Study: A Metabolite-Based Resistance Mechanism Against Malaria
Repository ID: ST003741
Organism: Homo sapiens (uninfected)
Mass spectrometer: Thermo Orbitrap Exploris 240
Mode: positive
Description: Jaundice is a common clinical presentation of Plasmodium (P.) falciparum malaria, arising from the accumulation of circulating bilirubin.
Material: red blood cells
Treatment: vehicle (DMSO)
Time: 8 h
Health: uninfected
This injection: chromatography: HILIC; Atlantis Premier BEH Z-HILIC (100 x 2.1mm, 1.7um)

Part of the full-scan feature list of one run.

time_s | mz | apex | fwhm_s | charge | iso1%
904 | 838.665 | 2.5e5 | 26 | - | -
904 | 894.172 | 2.1e5 | 6 | - | -
904 | 837.386 | 2.1e5 | 16 | 1 | 76
904 | 796.527 | 2.0e5 | 13 | - | -
904 | 800.420 | 1.9e5 | 8 | 1 | 72
904 | 721.049 | 1.8e5 | 9 | - | -
904 | 847.166 | 1.8e5 | 6 | - | -
904 | 887.527 | 1.7e5 | 8 | - | -
904 | 882.576 | 1.6e5 | 19 | - | -
904 | 840.111 | 1.6e5 | 8 | - | -
904 | 793.205 | 1.3e5 | 12 | - | -
904 | 897.703 | 9.9e4 | 7 | - | -
905 | 857.669 | 2.1e5 | 17 | - | -
905 | 844.665 | 1.9e5 | 11 | - | -
905 | 793.840 | 1.5e5 | 11 | - | -
905 | 845.887 | 1.2e5 | 10 | - | -
905 | 894.586 | 1.1e5 | 6 | - | -
905 | 88.550 | 6.6e4 | 15 | - | -
906 | 798.579 | 1.7e5 | 9 | - | -
906 | 837.163 | 1.3e5 | 23 | - | -
906 | 758.151 | 1.2e5 | 9 | - | -
906 | 801.472 | 1.0e5 | 7 | - | -
906 | 848.051 | 8.8e4 | 6 | - | -
907 | 843.331 | 2.9e5 | 12 | - | -
907 | 841.999 | 1.9e5 | 23 | - | -
907 | 837.332 | 1.6e5 | 6 | - | -
907 | 797.685 | 1.6e5 | 13 | - | -
907 | 841.945 | 1.5e5 | 14 | - | -
907 | 210.110 | 1.4e5 | 85 | - | -
907 | 885.687 | 1.3e5 | 6 | - | -
907 | 886.350 | 1.3e5 | 18 | - | -
907 | 805.424 | 1.2e5 | 20 | - | -
907 | 287.080 | 9.7e4 | 21 | - | -
907 | 893.645 | 9.5e4 | 7 | - | -
908 | 125.986 | 4.0e5 | 196 | - | -
908 | 805.635 | 2.1e5 | 12 | - | -
908 | 758.451 | 1.3e5 | 17 | - | -
908 | 688.502 | 1.1e5 | 6 | - | -
908 | 882.688 | 9.1e4 | 10 | - | -
908 | 802.419 | 9.0e4 | 6 | - | -
909 | 759.301 | 4.0e5 | 17 | - | -
909 | 723.240 | 2.7e5 | 5 | - | -
909 | 893.529 | 1.8e5 | 27 | - | -
909 | 805.476 | 1.3e5 | 9 | - | -
909 | 839.223 | 1.3e5 | 7 | 3 | 119
909 | 845.775 | 1.2e5 | 6 | - | -
910 | 842.611 | 3.3e5 | 15 | - | -
910 | 893.469 | 2.0e5 | 18 | - | -
910 | 839.276 | 1.5e5 | 7 | - | -
910 | 844.110 | 1.5e5 | 35 | 1 | 60
910 | 793.947 | 1.1e5 | 17 | - | -
910 | 794.313 | 1.0e5 | 6 | - | -
911 | 797.895 | 3.5e5 | 8 | - | -
911 | 797.789 | 2.1e5 | 7 | - | -
911 | 759.150 | 1.6e5 | 5 | - | -
911 | 886.408 | 1.5e5 | 16 | - | -
911 | 838.608 | 1.5e5 | 15 | - | -
911 | 846.055 | 1.4e5 | 17 | - | -
911 | 268.104 | 1.4e5 | 366 | - | -
911 | 846.997 | 1.3e5 | 17 | - | -
911 | 887.584 | 1.0e5 | 16 | - | -
911 | 899.941 | 9.0e4 | 9 | - | -
911 | 836.106 | 7.0e4 | 6 | - | -
911 | 167.012 | 4.2e5 | 245 | - | -
911 | 688.593 | 2.8e5 | 11 | - | -
911 | 850.111 | 1.9e5 | 20 | - | -
911 | 838.554 | 1.5e5 | 15 | - | -
911 | 844.887 | 1.5e5 | 7 | - | -
911 | 755.198 | 1.3e5 | 11 | - | -
911 | 847.108 | 1.3e5 | 7 | - | -
911 | 847.829 | 1.1e5 | 11 | - | -
911 | 721.575 | 1.1e5 | 8 | - | -
911 | 758.701 | 1.1e5 | 7 | - | -
911 | 885.409 | 8.9e4 | 9 | 3 | 205
912 | 797.736 | 4.4e5 | 6 | - | -
912 | 844.000 | 2.2e5 | 8 | - | -
912 | 805.740 | 1.8e5 | 22 | - | -
912 | 888.997 | 1.6e5 | 12 | - | -
912 | 845.996 | 1.4e5 | 10 | - | -
912 | 888.408 | 1.2e5 | 16 | - | -
912 | 889.409 | 1.2e5 | 18 | - | -
912 | 837.104 | 1.2e5 | 9 | - | -
912 | 890.234 | 1.1e5 | 14 | - | -
912 | 837.552 | 1.0e5 | 9 | 3 | 242
912 | 721.000 | 9.8e4 | 4 | - | -
912 | 795.314 | 9.7e4 | 14 | - | -
913 | 759.251 | 4.2e5 | 6 | - | -
913 | 805.529 | 1.8e5 | 15 | - | -
913 | 795.474 | 1.8e5 | 15 | - | -
913 | 839.443 | 1.6e5 | 9 | - | -
913 | 843.110 | 1.6e5 | 7 | - | -
913 | 800.366 | 1.5e5 | 15 | - | -
913 | 798.894 | 1.5e5 | 15 | - | -
913 | 838.331 | 1.5e5 | 26 | - | -
913 | 760.147 | 1.2e5 | 8 | - | -
913 | 800.578 | 1.1e5 | 9 | - | -
913 | 130.086 | 7.0e4 | 14 | - | -
914 | 721.240 | 5.5e5 | 9 | - | -
914 | 894.407 | 2.3e5 | 6 | - | -
914 | 756.501 | 1.7e5 | 15 | - | -
914 | 795.366 | 1.3e5 | 7 | - | -
914 | 836.551 | 1.1e5 | 8 | - | -
914 | 794.419 | 9.9e4 | 11 | - | -
915 | 894.350 | 1.8e5 | 16 | - | -
915 | 802.207 | 1.7e5 | 16 | - | -
915 | 894.527 | 1.7e5 | 12 | - | -
915 | 758.500 | 1.3e5 | 12 | - | -
915 | 714.725 | 1.3e5 | 6 | - | -
916 | 796.684 | 1.7e5 | 23 | - | -
916 | 836.331 | 1.6e5 | 10 | - | -
916 | 843.164 | 1.6e5 | 12 | - | -
916 | 765.404 | 1.3e5 | 18 | - | -
916 | 846.607 | 1.1e5 | 9 | - | -
916 | 61.040 | 7.9e4 | 191 | - | -
917 | 185.983 | 5.4e5 | 205 | - | -
917 | 896.466 | 2.3e5 | 11 | - | -
917 | 794.998 | 2.0e5 | 5 | - | -
917 | 896.819 | 1.5e5 | 8 | - | -
917 | 837.496 | 1.4e5 | 6 | - | -
917 | 887.053 | 1.0e5 | 7 | - | -
917 | 805.422 | 1.0e5 | 19 | - | -
917 | 98.961 | 7.0e4 | 11 | - | -
918 | 756.650 | 2.5e5 | 10 | - | -
918 | 839.109 | 2.3e5 | 17 | - | -
918 | 887.939 | 2.0e5 | 61 | 1 | 87
918 | 422.035 | 1.9e5 | 8 | - | -
918 | 797.842 | 1.8e5 | 13 | - | -
918 | 723.431 | 1.7e5 | 8 | - | -
918 | 798.737 | 1.7e5 | 7 | - | -
918 | 893.819 | 1.7e5 | 22 | - | -
918 | 843.055 | 1.4e5 | 5 | - | -
918 | 792.523 | 1.1e5 | 8 | - | -
918 | 894.583 | 1.1e5 | 14 | - | -
918 | 886.172 | 9.6e4 | 5 | - | -
918 | 611.025 | 8.7e4 | 6 | - | -
918 | 251.185 | 7.4e4 | 6 | - | -
919 | 405.009 | 4.2e5 | 9 | - | -
919 | 757.652 | 3.2e5 | 8 | - | -
919 | 589.043 | 2.4e5 | 9 | - | -
919 | 723.240 | 2.3e5 | 6 | - | -
919 | 843.220 | 2.3e5 | 18 | - | -
919 | 886.466 | 2.2e5 | 18 | - | -
919 | 896.348 | 1.9e5 | 11 | - | -
919 | 889.057 | 1.5e5 | 17 | - | -
919 | 802.525 | 1.5e5 | 11 | - | -
919 | 837.053 | 1.5e5 | 17 | - | -
919 | 795.525 | 1.4e5 | 6 | - | -
919 | 805.793 | 1.4e5 | 16 | - | -
919 | 835.662 | 8.9e4 | 14 | - | -
920 | 842.388 | 3.8e5 | 14 | - | -
920 | 891.763 | 2.6e5 | 14 | - | -
920 | 850.504 | 2.5e5 | 13 | - | -
920 | 839.385 | 1.8e5 | 7 | - | -
920 | 779.882 | 1.8e5 | 14 | - | -
920 | 795.999 | 1.7e5 | 10 | - | -
920 | 756.951 | 1.7e5 | 14 | - | -
920 | 887.879 | 1.7e5 | 16 | - | -
920 | 846.163 | 1.4e5 | 19 | - | -
920 | 794.578 | 1.4e5 | 6 | - | -
920 | 795.946 | 1.3e5 | 17 | - | -
920 | 144.065 | 1.1e5 | 353 | - | -
921 | 799.997 | 2.9e5 | 7 | - | -
921 | 885.635 | 2.1e5 | 20 | - | -
921 | 798.578 | 1.8e5 | 17 | - | -
921 | 894.407 | 1.8e5 | 11 | 1 | 83
921 | 843.000 | 1.5e5 | 21 | - | -
921 | 754.399 | 1.3e5 | 12 | - | -
922 | 794.893 | 2.8e5 | 8 | - | -
922 | 802.313 | 2.4e5 | 10 | - | -
922 | 838.442 | 1.8e5 | 12 | - | -
922 | 888.409 | 1.7e5 | 26 | - | -
922 | 842.943 | 1.7e5 | 17 | - | -
922 | 893.761 | 1.7e5 | 13 | - | -
922 | 889.352 | 1.4e5 | 15 | - | -
922 | 892.529 | 1.3e5 | 9 | - | -
922 | 838.499 | 1.2e5 | 19 | - | -
922 | 802.628 | 1.1e5 | 6 | - | -
922 | 893.586 | 1.1e5 | 8 | - | -
922 | 793.787 | 1.0e5 | 13 | - | -
922 | 794.051 | 2.6e5 | 8 | - | -
922 | 797.684 | 1.8e5 | 16 | - | -
922 | 721.049 | 1.8e5 | 5 | - | -
922 | 887.585 | 1.7e5 | 7 | - | -
922 | 758.001 | 1.5e5 | 6 | - | -
922 | 882.576 | 1.5e5 | 16 | - | -
922 | 850.558 | 1.3e5 | 13 | - | -
922 | 836.107 | 1.2e5 | 7 | - | -
922 | 889.467 | 1.2e5 | 8 | - | -
923 | 838.274 | 3.6e5 | 15 | - | -
923 | 885.465 | 1.9e5 | 28 | - | -
923 | 797.789 | 1.8e5 | 27 | - | -
923 | 839.332 | 1.5e5 | 39 | - | -
923 | 888.881 | 1.4e5 | 18 | - | -
923 | 759.850 | 1.3e5 | 6 | - | -
923 | 849.330 | 1.2e5 | 12 | - | -
923 | 848.164 | 1.1e5 | 7 | - | -
924 | 802.472 | 2.1e5 | 15 | - | -
924 | 688.547 | 1.6e5 | 9 | - | -
924 | 837.331 | 1.4e5 | 9 | 2 | 77
924 | 758.351 | 1.2e5 | 6 | - | -
924 | 885.742 | 1.2e5 | 6 | - | -
925 | 896.585 | 2.3e5 | 33 | - | -
925 | 888.469 | 1.9e5 | 24 | - | -
925 | 893.701 | 1.6e5 | 22 | - | -
925 | 799.788 | 1.5e5 | 14 | - | -
925 | 795.262 | 1.5e5 | 6 | - | -
925 | 837.444 | 1.4e5 | 15 | - | -
925 | 798.841 | 1.3e5 | 13 | - | -
925 | 136.062 | 9.6e4 | 17 | - | -
926 | 850.448 | 2.8e5 | 5 | - | -
926 | 846.718 | 2.7e5 | 10 | - | -
926 | 755.099 | 2.0e5 | 9 | - | -
926 | 759.702 | 1.5e5 | 14 | - | -
926 | 151.096 | 1.2e5 | 213 | - | -
927 | 723.431 | 2.3e5 | 17 | - | -
927 | 798.893 | 2.0e5 | 12 | - | -
927 | 794.525 | 1.7e5 | 15 | - | -
927 | 894.468 | 1.6e5 | 36 | - | -
927 | 795.579 | 1.5e5 | 14 | - | -
927 | 793.103 | 1.4e5 | 18 | - | -
927 | 93.457 | 9.4e4 | 17 | - | -
928 | 805.475 | 2.9e5 | 10 | - | -
928 | 840.888 | 2.6e5 | 9 | - | -
928 | 805.688 | 2.6e5 | 18 | - | -
928 | 896.292 | 2.4e5 | 11 | - | -
928 | 805.530 | 1.7e5 | 6 | - | -
928 | 882.409 | 1.7e5 | 8 | - | -
928 | 795.472 | 1.4e5 | 8 | - | -
928 | 886.056 | 1.1e5 | 6 | - | -
928 | 792.366 | 9.6e4 | 12 | - | -
929 | 838.053 | 2.8e5 | 20 | - | -
929 | 802.261 | 2.6e5 | 16 | - | -
929 | 846.831 | 2.2e5 | 18 | - | -
929 | 799.893 | 1.9e5 | 10 | - | -
929 | 844.054 | 1.6e5 | 12 | - | -
929 | 847.052 | 1.6e5 | 10 | - | -
929 | 838.386 | 1.6e5 | 18 | - | -
929 | 845.886 | 1.5e5 | 10 | - | -
929 | 846.607 | 1.5e5 | 7 | - | -
929 | 794.420 | 1.5e5 | 16 | - | -
929 | 839.777 | 1.4e5 | 21 | - | -
930 | 723.384 | 3.1e5 | 6 | - | -
930 | 793.945 | 2.4e5 | 17 | - | -
930 | 794.262 | 1.8e5 | 16 | - | -
930 | 800.313 | 1.8e5 | 7 | - | -
930 | 754.347 | 1.5e5 | 6 | - | -
930 | 144.957 | 1.4e5 | 48 | - | -
930 | 759.801 | 1.3e5 | 14 | - | -
930 | 894.525 | 1.2e5 | 7 | - | -
930 | 836.333 | 1.2e5 | 7 | - | -
931 | 760.198 | 2.7e5 | 6 | - | -
931 | 756.550 | 2.3e5 | 28 | - | -
931 | 793.998 | 2.3e5 | 18 | - | -
931 | 842.944 | 2.2e5 | 8 | - | -
931 | 758.300 | 1.5e5 | 8 | - | -
931 | 885.350 | 1.4e5 | 10 | 3 | 130
932 | 756.599 | 3.1e5 | 6 | - | -
932 | 839.721 | 1.8e5 | 13 | - | -
933 | 797.580 | 3.8e5 | 7 | - | -
933 | 857.869 | 2.3e5 | 8 | - | -
933 | 760.098 | 2.1e5 | 7 | - | -
933 | 795.526 | 2.1e5 | 9 | - | -
933 | 896.408 | 1.9e5 | 16 | - | -
933 | 892.587 | 9.7e4 | 9 | - | -
934 | 839.555 | 3.1e5 | 12 | - | -
934 | 796.528 | 2.7e5 | 6 | - | -
934 | 885.577 | 2.6e5 | 6 | - | -
934 | 846.663 | 2.4e5 | 14 | - | -
934 | 844.163 | 2.4e5 | 6 | - | -
934 | 688.502 | 2.0e5 | 9 | - | -
934 | 896.702 | 1.8e5 | 39 | - | -
934 | 892.704 | 1.7e5 | 8 | - | -
934 | 802.577 | 1.7e5 | 9 | - | -
934 | 794.578 | 1.6e5 | 9 | - | -
934 | 688.593 | 1.5e5 | 8 | - | -
934 | 802.471 | 1.3e5 | 6 | - | -
934 | 755.199 | 1.3e5 | 8 | - | -
934 | 857.067 | 1.2e5 | 20 | - | -
934 | 837.274 | 1.4e5 | 36 | - | -
934 | 892.821 | 1.3e5 | 26 | - | -
934 | 756.249 | 1.1e5 | 8 | - | -
935 | 795.051 | 2.3e5 | 8 | - | -
935 | 758.151 | 2.2e5 | 7 | - | -
935 | 721.574 | 1.8e5 | 11 | - | -
935 | 758.501 | 1.8e5 | 22 | - | -
935 | 885.799 | 1.3e5 | 20 | - | -
936 | 797.632 | 2.6e5 | 17 | - | -
936 | 800.419 | 2.2e5 | 15 | - | -
936 | 850.615 | 2.0e5 | 6 | - | -
936 | 886.410 | 1.8e5 | 6 | - | -
936 | 858.281 | 1.8e5 | 15 | - | -
936 | 765.354 | 1.8e5 | 7 | - | -
936 | 896.762 | 1.8e5 | 9 | - | -
936 | 896.878 | 1.7e5 | 6 | - | -
936 | 850.559 | 1.7e5 | 6 | - | -
936 | 779.882 | 1.5e5 | 5 | - | -
937 | 839.166 | 2.5e5 | 12 | - | -
937 | 756.400 | 2.3e5 | 17 | - | -
937 | 756.450 | 2.3e5 | 31 | 2 | 92
937 | 882.521 | 2.3e5 | 9 | - | -
937 | 896.468 | 2.2e5 | 10 | - | -
937 | 836.997 | 2.1e5 | 11 | - | -
937 | 794.211 | 1.8e5 | 14 | - | -
937 | 843.110 | 1.8e5 | 13 | - | -
937 | 845.607 | 1.4e5 | 11 | - | -
937 | 858.338 | 1.1e5 | 6 | - | -
937 | 86.096 | 9.0e4 | 6 | - | -
938 | 840.111 | 2.9e5 | 14 | - | -
938 | 758.650 | 2.3e5 | 10 | - | -
938 | 844.831 | 2.0e5 | 35 | - | -
938 | 755.000 | 1.8e5 | 16 | - | -
938 | 847.109 | 1.0e5 | 10 | - | -
939 | 798.999 | 2.7e5 | 14 | - | -
939 | 891.527 | 2.4e5 | 12 | - | -
939 | 888.821 | 1.6e5 | 9 | - | -
939 | 885.909 | 1.6e5 | 5 | - | -
939 | 845.773 | 1.5e5 | 5 | - | -
939 | 844.997 | 1.2e5 | 9 | - | -
939 | 858.506 | 7.8e4 | 9 | - | -
940 | 298.187 | 5.1e5 | 8 | - | -
940 | 796.738 | 4.6e5 | 6 | - | -
940 | 891.469 | 3.7e5 | 48 | - | -
940 | 796.052 | 3.3e5 | 6 | - | -
940 | 723.335 | 3.1e5 | 21 | - | -
940 | 844.719 | 2.6e5 | 9 | 1 | 43
940 | 896.702 | 2.5e5 | 8 | - | -
940 | 798.737 | 2.4e5 | 7 | - | -
940 | 840.834 | 2.1e5 | 29 | - | -
940 | 888.880 | 1.6e5 | 8 | - | -
940 | 844.885 | 1.5e5 | 27 | - | -
940 | 714.725 | 1.5e5 | 12 | - | -
940 | 839.999 | 1.5e5 | 11 | - | -
940 | 758.201 | 1.3e5 | 7 | - | -
941 | 844.942 | 2.1e5 | 14 | - | -
941 | 890.295 | 2.0e5 | 11 | - | -
941 | 889.468 | 1.6e5 | 7 | - | -
941 | 756.649 | 1.5e5 | 17 | - | -
941 | 890.174 | 1.2e5 | 6 | - | -
941 | 896.820 | 1.1e5 | 6 | - | -
942 | 794.683 | 4.6e5 | 6 | - | -
942 | 838.832 | 4.1e5 | 10 | - | -
942 | 839.388 | 3.2e5 | 15 | - | -
942 | 891.705 | 2.9e5 | 17 | - | -
942 | 839.444 | 2.4e5 | 6 | - | -
942 | 893.587 | 2.3e5 | 7 | 1 | 64
942 | 798.946 | 2.2e5 | 18 | - | -
942 | 894.349 | 2.2e5 | 24 | - | -
942 | 794.578 | 2.1e5 | 7 | - | -
942 | 882.355 | 2.0e5 | 7 | - | -
942 | 800.471 | 1.5e5 | 7 | - | -
942 | 837.556 | 1.4e5 | 8 | - | -
942 | 657.123 | 1.1e5 | 7 | - | -
943 | 798.211 | 3.8e5 | 18 | - | -
943 | 756.500 | 2.9e5 | 6 | - | -
943 | 842.722 | 2.9e5 | 9 | - | -
943 | 847.052 | 2.6e5 | 7 | - | -
943 | 799.789 | 2.4e5 | 10 | - | -
943 | 842.888 | 2.2e5 | 8 | - | -
943 | 837.830 | 2.1e5 | 9 | - | -
943 | 887.880 | 1.6e5 | 12 | - | -
943 | 723.097 | 1.5e5 | 6 | - | -
943 | 802.525 | 1.5e5 | 6 | - | -
943 | 779.974 | 1.5e5 | 10 | - | -
943 | 487.213 | 1.4e5 | 5 | - | -
943 | 688.411 | 1.3e5 | 8 | - | -
944 | 796.684 | 1.7e5 | 15 | - | -
944 | 858.170 | 1.4e5 | 8 | - | -
944 | 758.000 | 1.1e5 | 7 | - | -
945 | 844.274 | 3.7e5 | 16 | - | -
945 | 893.877 | 3.6e5 | 5 | - | -
945 | 896.349 | 3.1e5 | 7 | - | -
945 | 885.466 | 2.6e5 | 15 | 1 | 78
945 | 892.292 | 2.5e5 | 6 | - | -
945 | 688.592 | 2.4e5 | 6 | - | -
945 | 758.350 | 2.2e5 | 8 | - | -
945 | 891.411 | 2.2e5 | 29 | - | -
945 | 894.467 | 2.0e5 | 17 | - | -
945 | 794.367 | 1.9e5 | 8 | - | -
945 | 885.408 | 1.6e5 | 28 | - | -
945 | 893.176 | 5.7e5 | 14 | - | -
945 | 887.998 | 4.3e5 | 23 | - | -
945 | 857.569 | 4.0e5 | 15 | - | -
945 | 800.260 | 3.2e5 | 18 | - | -
945 | 759.702 | 2.8e5 | 23 | - | -
945 | 837.331 | 2.7e5 | 12 | - | -
945 | 805.635 | 2.6e5 | 16 | - | -
945 | 885.350 | 2.6e5 | 8 | - | -
945 | 892.762 | 2.4e5 | 8 | - | -
945 | 798.000 | 2.4e5 | 9 | - | -
945 | 795.579 | 1.8e5 | 8 | - | -
945 | 894.643 | 1.3e5 | 15 | - | -
946 | 757.652 | 5.1e5 | 6 | - | -
946 | 798.368 | 4.6e5 | 4 | - | -
946 | 799.944 | 3.5e5 | 20 | - | -
946 | 888.879 | 3.0e5 | 12 | - | -
946 | 886.585 | 2.9e5 | 13 | - | -
946 | 840.777 | 2.8e5 | 18 | - | -
946 | 892.352 | 2.6e5 | 16 | - | -
946 | 805.688 | 2.5e5 | 10 | - | -
946 | 882.578 | 2.0e5 | 9 | - | -
